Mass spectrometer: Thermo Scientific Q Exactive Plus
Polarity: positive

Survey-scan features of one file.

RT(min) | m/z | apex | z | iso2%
10.15 | 684.4025 | 4.4e5 | 2 | -
10.17 | 620.0531 | 2.5e6 | 3 | -
10.17 | 614.3775 | 2.2e6 | 3 | -
10.17 | 608.7020 | 1.7e6 | 3 | -
10.17 | 461.0352 | 1.7e6 | 2 | -
10.17 | 495.2959 | 1.4e6 | 2 | -
10.17 | 465.5426 | 1.4e6 | - | -
10.17 | 456.7785 | 1.4e6 | - | -
10.17 | 461.2858 | 1.4e6 | - | -
10.17 | 465.2919 | 1.4e6 | 2 | -
10.17 | 487.2837 | 5.7e5 | - | -
10.18 | 473.8049 | 3.4e6 | 1 | -
10.18 | 474.0558 | 3.3e6 | - | -
10.18 | 244.1457 | 1.8e6 | 2 | -
10.18 | 469.5485 | 1.5e6 | 2 | -
10.18 | 469.7992 | 1.3e6 | - | -
10.18 | 457.0294 | 1.2e6 | 1 | -
10.18 | 591.0212 | 8.0e5 | 3 | -
10.18 | 474.5572 | 6.5e5 | - | -
10.19 | 463.6155 | 9.8e5 | 3 | -
10.19 | 686.4057 | 7.3e5 | 2 | -
10.21 | 615.7129 | 2.7e6 | 3 | -
10.21 | 511.2833 | 1.6e6 | 1 | -
10.21 | 195.6356 | 1.4e6 | - | -
10.21 | 610.0376 | 1.1e6 | 3 | -
10.21 | 604.3619 | 1.1e6 | 3 | -
10.21 | 598.6875 | 7.5e5 | 3 | -
10.21 | 466.2934 | 5.5e5 | 2 | -
10.22 | 466.7565 | 2.7e6 | 2 | -
10.22 | 472.0416 | 1.9e6 | 2 | -
10.22 | 482.6308 | 1.8e6 | 3 | -
10.22 | 634.7283 | 1.7e6 | 3 | -
10.22 | 480.5547 | 1.7e6 | 2 | -
10.22 | 629.0527 | 1.6e6 | 3 | -
10.22 | 480.8056 | 1.6e6 | 2 | -
10.22 | 468.0359 | 1.4e6 | - | -
10.22 | 723.4420 | 1.3e6 | 2 | -
10.22 | 458.2433 | 1.3e6 | 2 | -
10.22 | 476.9552 | 1.2e6 | 3 | -
10.22 | 623.3773 | 1.2e6 | 3 | -
10.22 | 471.2800 | 9.0e5 | 3 | -
10.22 | 932.5052 | 6.7e5 | 1 | 18
10.22 | 466.5443 | 6.0e5 | - | -
10.22 | 714.9288 | 5.0e5 | 2 | -
10.23 | 640.4037 | 3.7e6 | 3 | -
10.23 | 476.5489 | 1.7e6 | - | -
10.23 | 431.2437 | 1.7e6 | 2 | -
10.23 | 467.7850 | 1.5e6 | - | -
10.23 | 472.2928 | 1.5e6 | - | -
10.23 | 476.2982 | 1.5e6 | 2 | -
10.23 | 485.5635 | 1.1e6 | - | -
10.23 | 422.7303 | 7.3e5 | 2 | -
10.23 | 605.6964 | 7.0e5 | 3 | -
10.25 | 119.0855 | 7.5e5 | - | -
10.26 | 630.3882 | 2.0e6 | 3 | -
10.26 | 517.3088 | 1.4e6 | 2 | -
10.26 | 477.5508 | 8.9e5 | - | -
10.26 | 477.3010 | 8.9e5 | 2 | -
10.26 | 624.7129 | 8.7e5 | 3 | -
10.26 | 619.0373 | 7.3e5 | 3 | -
10.26 | 460.2465 | 6.3e5 | 2 | -
10.26 | 708.4185 | 5.5e5 | 2 | -
10.26 | 613.3620 | 5.2e5 | 3 | -
10.27 | 655.0791 | 2.9e6 | 3 | -
10.27 | 483.2990 | 2.4e6 | - | -
10.27 | 491.5613 | 2.2e6 | 2 | -
10.27 | 487.5555 | 2.0e6 | - | -
10.27 | 483.0481 | 2.0e6 | 2 | -
10.27 | 487.3048 | 1.9e6 | 2 | -
10.27 | 491.8121 | 1.8e6 | - | -
10.27 | 478.7915 | 1.8e6 | 2 | -
10.27 | 479.0423 | 1.8e6 | - | -
10.27 | 643.7280 | 1.4e6 | 3 | -
10.27 | 649.4036 | 1.3e6 | 3 | -
10.27 | 452.3116 | 1.2e6 | 1 | -
10.27 | 638.0527 | 1.2e6 | 3 | -
10.27 | 478.2904 | 1.1e6 | 3 | -
10.27 | 726.4010 | 7.8e5 | 2 | -
10.27 | 244.1456 | 6.9e5 | - | -
10.27 | 492.3139 | 4.7e5 | - | -
10.27 | 479.5441 | 4.5e5 | - | -
10.27 | 243.1107 | 4.4e5 | - | -
10.29 | 497.3058 | 2.1e6 | 3 | -
10.29 | 491.6305 | 1.4e6 | 3 | -
10.29 | 496.5701 | 1.4e6 | - | -
10.29 | 485.9551 | 1.0e6 | 3 | -
10.29 | 745.4551 | 9.6e5 | 2 | -
10.29 | 564.2647 | 7.5e5 | 1 | -
10.29 | 620.3720 | 5.5e5 | 3 | -
10.31 | 488.7695 | 2.6e6 | 2 | -
10.31 | 645.0635 | 1.5e6 | 3 | -
10.31 | 480.2563 | 1.4e6 | 2 | -
10.31 | 488.5571 | 1.2e6 | - | -
10.31 | 488.8076 | 7.6e5 | - | -
10.31 | 633.7123 | 7.3e5 | 3 | -
10.31 | 639.3882 | 6.3e5 | 3 | -
10.31 | 479.7933 | 5.7e5 | 2 | -
10.31 | 628.0378 | 5.6e5 | 3 | -
10.31 | 484.0499 | 5.3e5 | 2 | -
10.31 | 480.0442 | 4.6e5 | 1 | -
10.31 | 471.5309 | 4.5e5 | - | -
10.31 | 475.7877 | 4.5e5 | - | -
10.33 | 494.3054 | 2.2e6 | - | -
10.33 | 494.0546 | 2.2e6 | 2 | -
10.33 | 669.7543 | 2.1e6 | 3 | -
10.33 | 502.8186 | 2.1e6 | - | -
10.33 | 489.7980 | 2.0e6 | 2 | -
10.33 | 502.5677 | 2.0e6 | 2 | -
10.33 | 498.3110 | 1.9e6 | 2 | -
10.33 | 498.5620 | 1.7e6 | 2 | -
10.33 | 490.0489 | 1.7e6 | - | -
10.33 | 453.2566 | 1.6e6 | 2 | -
10.33 | 507.5765 | 1.5e6 | - | -
10.33 | 664.0790 | 1.2e6 | 3 | -
10.33 | 658.4035 | 1.1e6 | 3 | -
10.33 | 444.7435 | 7.2e5 | 2 | -
10.33 | 652.7279 | 7.1e5 | 3 | -
10.33 | 382.2799 | 6.3e5 | 1 | -
10.33 | 635.0473 | 5.7e5 | 3 | -
10.33 | 494.8068 | 5.7e5 | - | -
10.33 | 490.5505 | 4.8e5 | - | -
10.34 | 492.9660 | 1.3e6 | 3 | -
10.35 | 511.9816 | 1.7e6 | 3 | -
10.35 | 506.3061 | 1.4e6 | 3 | -
10.35 | 539.3218 | 1.2e6 | 2 | -
10.35 | 500.6305 | 1.1e6 | 3 | -
10.35 | 482.2594 | 8.9e5 | 2 | -
10.35 | 767.4683 | 6.7e5 | 2 | -
10.35 | 635.3075 | 4.3e5 | - | -
10.37 | 499.3129 | 1.9e6 | 2 | -
10.37 | 499.5637 | 1.7e6 | - | -
10.37 | 659.7390 | 1.2e6 | 3 | -
10.37 | 495.0565 | 7.2e5 | 2 | -
10.37 | 486.5433 | 6.1e5 | 2 | -
10.37 | 491.3002 | 5.8e5 | - | -
10.37 | 654.0635 | 5.7e5 | 3 | -
10.37 | 495.3074 | 5.7e5 | - | -
10.37 | 482.2865 | 5.6e5 | 2 | -
10.37 | 648.3887 | 5.5e5 | 3 | -
10.37 | 486.7938 | 5.4e5 | 2 | -
10.37 | 490.8001 | 5.2e5 | - | -
10.37 | 482.5375 | 5.0e5 | - | -
10.37 | 491.0506 | 5.0e5 | - | -
10.37 | 438.2333 | 4.7e5 | 2 | -
10.38 | 505.3121 | 2.4e6 | - | -
10.38 | 513.8254 | 2.3e6 | - | -
10.38 | 513.5745 | 2.2e6 | 2 | -
10.38 | 505.0613 | 2.1e6 | 2 | -
10.38 | 509.5687 | 2.1e6 | - | -
10.38 | 509.3178 | 2.1e6 | 2 | -
10.38 | 501.0555 | 2.0e6 | - | -
10.38 | 500.8046 | 2.0e6 | 2 | -
10.38 | 518.5833 | 1.5e6 | - | -
10.38 | 684.4300 | 1.5e6 | 3 | -
10.38 | 678.7546 | 7.8e5 | 3 | -
10.38 | 673.0789 | 7.7e5 | 3 | -
10.38 | 667.4035 | 6.6e5 | 3 | -
10.38 | 514.3267 | 6.2e5 | - | -
10.38 | 505.8137 | 5.8e5 | - | -
10.38 | 501.5574 | 5.6e5 | - | -
10.38 | 518.8341 | 5.2e5 | - | -
10.38 | 510.0701 | 4.6e5 | - | -
10.39 | 510.7828 | 2.5e6 | 2 | -
10.39 | 502.2695 | 1.4e6 | 2 | -
10.41 | 507.6415 | 1.4e6 | 3 | -
10.41 | 674.4146 | 9.1e5 | 3 | -
10.42 | 516.3190 | 2.2e6 | - | -
10.42 | 524.8318 | 2.2e6 | - | -
10.42 | 516.0679 | 2.2e6 | 2 | -
10.42 | 520.5753 | 2.1e6 | - | -
10.42 | 511.8111 | 2.1e6 | - | -
10.42 | 520.3245 | 2.1e6 | 2 | -
10.42 | 524.5811 | 2.1e6 | 2 | -
10.42 | 510.3195 | 1.9e6 | 2 | -
10.42 | 510.5704 | 1.8e6 | 2 | -
10.42 | 526.6570 | 1.8e6 | 3 | -
10.42 | 475.2698 | 1.7e6 | 2 | -
10.42 | 529.5899 | 1.5e6 | - | -
10.42 | 520.9815 | 1.4e6 | - | -
10.42 | 699.1056 | 1.3e6 | 3 | -
10.42 | 515.3062 | 1.0e6 | 3 | -
10.42 | 466.7566 | 8.3e5 | 2 | -
10.42 | 608.2909 | 7.1e5 | 1 | -
10.42 | 525.3337 | 6.9e5 | - | -
10.42 | 516.8205 | 6.9e5 | - | -
10.42 | 502.0573 | 6.7e5 | 1 | -
10.42 | 497.5502 | 6.6e5 | 2 | -
10.42 | 506.3132 | 6.5e5 | - | -
10.42 | 789.4817 | 6.3e5 | 2 | -
10.42 | 693.4301 | 6.3e5 | 3 | -
10.42 | 497.8011 | 6.0e5 | - | -
10.42 | 521.0766 | 6.0e5 | - | -
10.42 | 687.7546 | 5.7e5 | 3 | -
10.42 | 493.5440 | 5.6e5 | - | -
10.42 | 493.2925 | 5.0e5 | 2 | -
10.42 | 521.6502 | 4.8e5 | - | -
10.42 | 682.0790 | 4.5e5 | 3 | -
10.43 | 512.0621 | 2.0e6 | 1 | -
10.43 | 561.3352 | 1.2e6 | 2 | -
10.43 | 512.5641 | 5.3e5 | - | -
10.45 | 504.2727 | 8.2e5 | 2 | -
10.45 | 609.3279 | 5.7e5 | - | -
10.46 | 521.3267 | 2.0e6 | 2 | -
10.46 | 521.5769 | 1.9e6 | - | -
10.46 | 522.3159 | 1.3e6 | 3 | -
10.46 | 508.8073 | 7.5e5 | - | -
10.46 | 508.5566 | 7.3e5 | 2 | -
10.46 | 517.0696 | 7.1e5 | 2 | -
10.46 | 512.8133 | 6.9e5 | 2 | -
10.46 | 689.0900 | 6.7e5 | 3 | -
10.46 | 504.3003 | 6.2e5 | 2 | -
10.46 | 517.3210 | 6.1e5 | - | -
10.46 | 522.0785 | 5.3e5 | - | -
10.46 | 516.6414 | 4.6e5 | 3 | -
10.47 | 547.0075 | 4.1e6 | 3 | -
10.47 | 527.3252 | 2.4e6 | 1 | -
10.47 | 531.5816 | 2.3e6 | - | -
10.47 | 527.0743 | 2.2e6 | 2 | -
10.47 | 535.8383 | 2.2e6 | - | -
10.47 | 523.0685 | 2.2e6 | - | -
10.47 | 531.3314 | 2.1e6 | 2 | -
10.47 | 522.8174 | 2.0e6 | 2 | -
10.47 | 532.7958 | 1.9e6 | 2 | -
10.47 | 541.3320 | 1.9e6 | 3 | -
10.47 | 535.5874 | 1.9e6 | 2 | -
10.47 | 535.6567 | 1.5e6 | 3 | -
10.47 | 540.5961 | 1.3e6 | - | -
10.47 | 524.2825 | 1.2e6 | 2 | -
10.47 | 529.9812 | 1.1e6 | 3 | -
10.47 | 713.7806 | 8.7e5 | 3 | -
10.47 | 527.8267 | 6.8e5 | 2 | -
10.47 | 532.0831 | 6.8e5 | - | -
10.47 | 504.5506 | 6.7e5 | - | -
10.47 | 533.3254 | 6.4e5 | - | -
10.47 | 523.5703 | 6.4e5 | - | -
10.47 | 536.3406 | 5.0e5 | - | -
10.47 | 702.4295 | 4.5e5 | 3 | -
10.50 | 532.5834 | 1.9e6 | - | -
10.50 | 532.8340 | 1.2e6 | - | -
10.50 | 533.0850 | 6.0e5 | - | -
10.50 | 703.7653 | 5.5e5 | 3 | -
10.50 | 513.8135 | 5.0e5 | 2 | -
10.51 | 538.3316 | 2.4e6 | - | -
10.51 | 542.3372 | 2.3e6 | 2 | -
10.51 | 542.5883 | 2.3e6 | - | -
10.51 | 546.8448 | 2.3e6 | - | -
10.51 | 534.0750 | 2.2e6 | 2 | -
10.51 | 538.0809 | 2.1e6 | 2 | -
10.51 | 546.5941 | 2.1e6 | 2 | -
10.51 | 497.2828 | 1.8e6 | 2 | -
10.51 | 533.8241 | 1.8e6 | 2 | -
10.51 | 551.6026 | 1.5e6 | - | -
10.51 | 583.3481 | 9.9e5 | 2 | -
10.51 | 488.7697 | 8.0e5 | 1 | -
10.51 | 523.8196 | 7.3e5 | 2 | -
10.51 | 728.4563 | 6.9e5 | 3 | -
10.51 | 519.5631 | 6.8e5 | 2 | -
10.51 | 543.0896 | 6.8e5 | - | -
10.51 | 524.0705 | 6.6e5 | - | -
10.51 | 519.8141 | 6.4e5 | 1 | -
10.51 | 515.5572 | 5.7e5 | - | -
10.51 | 538.8333 | 5.7e5 | - | -
10.53 | 561.6832 | 4.1e6 | 3 | -
10.53 | 202.1437 | 1.6e6 | 1 | -
10.53 | 536.9921 | 1.3e6 | 3 | -
10.53 | 526.2856 | 8.7e5 | 2 | -
10.54 | 556.0077 | 1.6e6 | 3 | -
10.54 | 550.3318 | 1.3e6 | 3 | -
10.54 | 544.6565 | 9.6e5 | 3 | -
10.54 | 652.3169 | 6.9e5 | 1 | -
10.54 | 524.8202 | 5.0e5 | 2 | -
10.55 | 549.3378 | 2.4e6 | - | -
10.55 | 553.5944 | 2.4e6 | - | -
10.55 | 557.8515 | 2.3e6 | - | -
10.55 | 549.0870 | 2.3e6 | 2 | -
10.55 | 545.0812 | 2.2e6 | - | -
10.55 | 557.6007 | 2.1e6 | 2 | -
10.55 | 553.3435 | 2.0e6 | 2 | -
10.55 | 554.8090 | 2.0e6 | 2 | -
10.55 | 544.8303 | 1.9e6 | 2 | -
10.55 | 543.5897 | 1.9e6 | - | -
10.55 | 543.3389 | 1.8e6 | 2 | -
10.55 | 562.6092 | 1.5e6 | - | -
10.55 | 546.2950 | 1.1e6 | 2 | -
10.55 | 539.3335 | 9.7e5 | - | -
10.55 | 534.8261 | 9.1e5 | 2 | -
10.55 | 530.8200 | 8.6e5 | 2 | -
10.55 | 530.5694 | 7.2e5 | 2 | -
10.55 | 558.3532 | 7.2e5 | - | -
10.55 | 535.0767 | 6.8e5 | - | -
10.55 | 526.5637 | 6.7e5 | - | -
10.55 | 526.3125 | 6.7e5 | 2 | -
10.55 | 539.0826 | 6.7e5 | 2 | -
10.55 | 545.5830 | 6.1e5 | - | -
10.55 | 562.8602 | 6.0e5 | - | -
10.55 | 554.0965 | 5.9e5 | - | -
10.55 | 549.8394 | 5.3e5 | - | -
10.55 | 544.0913 | 5.2e5 | - | -
10.55 | 743.1315 | 5.1e5 | 3 | -
10.57 | 257.1533 | 1.1e6 | - | -
10.58 | 551.6673 | 1.2e6 | 3 | -
10.58 | 452.3117 | 4.5e5 | 1 | -
10.59 | 576.3586 | 3.8e6 | 3 | -
10.59 | 560.3451 | 2.3e6 | - | -
10.59 | 568.6072 | 2.2e6 | 2 | -
10.59 | 564.6014 | 2.2e6 | - | -
10.59 | 568.8582 | 2.2e6 | - | -
10.59 | 564.3504 | 2.1e6 | 2 | -
10.59 | 556.0883 | 2.0e6 | 2 | -
10.59 | 560.0941 | 2.0e6 | 2 | -
10.59 | 555.8372 | 1.9e6 | - | -
10.59 | 554.5965 | 1.9e6 | - | -
10.59 | 554.3457 | 1.8e6 | 2 | -
10.59 | 573.6160 | 1.7e6 | - | -
10.59 | 570.6831 | 1.5e6 | 3 | -
10.59 | 565.0075 | 1.4e6 | - | -
10.59 | 424.3056 | 1.2e6 | 1 | -
10.59 | 559.3325 | 1.1e6 | 3 | -
10.59 | 605.3610 | 9.4e5 | 2 | -
10.59 | 519.7973 | 9.1e5 | - | -
10.59 | 389.2685 | 8.2e5 | 1 | -
10.59 | 541.8270 | 7.7e5 | - | -
10.59 | 510.7825 | 7.6e5 | 2 | -
10.59 | 541.5761 | 7.5e5 | 2 | -
10.59 | 550.0890 | 7.4e5 | 2 | -
10.59 | 560.8464 | 6.9e5 | - | -
10.59 | 537.5703 | 6.9e5 | - | -
10.59 | 565.6762 | 6.3e5 | - | -
10.59 | 555.0982 | 6.1e5 | - | -
10.59 | 545.8327 | 6.0e5 | 2 | -
10.59 | 537.8208 | 5.6e5 | - | -
10.59 | 429.2610 | 5.3e5 | - | -
10.59 | 502.2692 | 4.9e5 | - | -
10.59 | 394.2256 | 4.6e5 | - | -
10.61 | 548.2986 | 9.1e5 | 2 | -
10.61 | 546.0832 | 8.6e5 | - | -
10.61 | 569.3600 | 7.0e5 | - | -
10.61 | 565.1030 | 6.9e5 | - | -
10.61 | 757.8073 | 4.7e5 | 3 | -
10.62 | 576.8221 | 2.1e6 | 2 | -
10.62 | 568.3085 | 1.1e6 | 2 | -
10.63 | 571.3515 | 2.3e6 | - | -
10.63 | 565.6031 | 2.2e6 | - | -
10.63 | 579.8646 | 2.1e6 | - | -
10.63 | 575.6079 | 1.8e6 | 2 | -
10.63 | 565.3523 | 1.8e6 | 2 | -
10.63 | 584.6225 | 1.8e6 | - | -
10.63 | 579.6137 | 1.7e6 | 2 | -
10.63 | 566.8437 | 1.6e6 | 2 | -
10.63 | 575.3578 | 1.5e6 | 2 | -
10.63 | 571.1005 | 1.5e6 | 2 | -
10.63 | 567.0946 | 1.5e6 | 2 | -
10.63 | 566.3415 | 1.1e6 | 3 | -
10.63 | 561.3473 | 7.9e5 | - | -
10.63 | 556.8395 | 7.4e5 | 2 | -
10.63 | 552.5826 | 6.2e5 | 2 | -
10.63 | 548.5767 | 6.0e5 | - | -
10.63 | 566.1048 | 6.0e5 | - | -
10.63 | 546.8331 | 5.2e5 | 2 | -
10.63 | 772.4821 | 5.2e5 | 3 | -
10.63 | 547.0841 | 5.1e5 | - | -
10.63 | 580.3699 | 4.5e5 | - | -
10.65 | 591.0338 | 3.5e6 | 3 | -
10.65 | 585.3585 | 1.3e6 | 3 | -
10.65 | 579.6829 | 1.1e6 | 3 | -
10.65 | 574.0076 | 8.1e5 | 3 | -
10.65 | 557.0902 | 8.0e5 | - | -
10.65 | 552.8332 | 6.0e5 | - | -
10.65 | 696.3432 | 5.7e5 | 1 | -
10.65 | 571.8527 | 5.4e5 | - | -
10.65 | 548.3261 | 4.9e5 | 2 | -
10.67 | 594.8767 | 4.1e6 | 2 | -
10.67 | 590.8710 | 2.2e6 | - | -
10.67 | 582.3578 | 1.9e6 | - | -
10.67 | 576.6095 | 1.9e6 | 2 | -
10.67 | 586.6144 | 1.9e6 | 2 | -
10.67 | 582.1070 | 1.8e6 | 2 | -
10.67 | 578.1012 | 1.7e6 | - | -
10.67 | 586.3632 | 1.7e6 | 2 | -
10.67 | 595.6289 | 1.6e6 | - | -
10.67 | 590.6200 | 1.4e6 | 2 | -
10.67 | 577.8498 | 1.4e6 | 2 | -
10.67 | 576.8599 | 1.3e6 | - | -
10.67 | 627.3739 | 1.0e6 | 2 | -
10.67 | 541.8101 | 9.5e5 | - | -
10.67 | 570.3119 | 8.0e5 | 2 | -
10.67 | 572.3536 | 7.4e5 | - | -
10.67 | 532.7954 | 7.4e5 | 2 | -
10.67 | 195.1379 | 7.2e5 | - | -
10.67 | 563.5894 | 6.4e5 | 2 | -
10.67 | 559.5834 | 6.1e5 | - | -
10.67 | 582.8591 | 5.9e5 | - | -
10.67 | 558.0908 | 5.4e5 | - | -
10.69 | 598.8348 | 1.7e6 | 2 | -
10.69 | 600.0337 | 1.4e6 | 3 | -
10.69 | 581.0184 | 1.2e6 | 3 | -
10.69 | 590.3205 | 9.0e5 | 2 | -
10.69 | 258.1613 | 8.9e5 | 2 | -
10.69 | 572.1022 | 8.2e5 | 2 | -
10.69 | 568.0967 | 6.6e5 | - | -
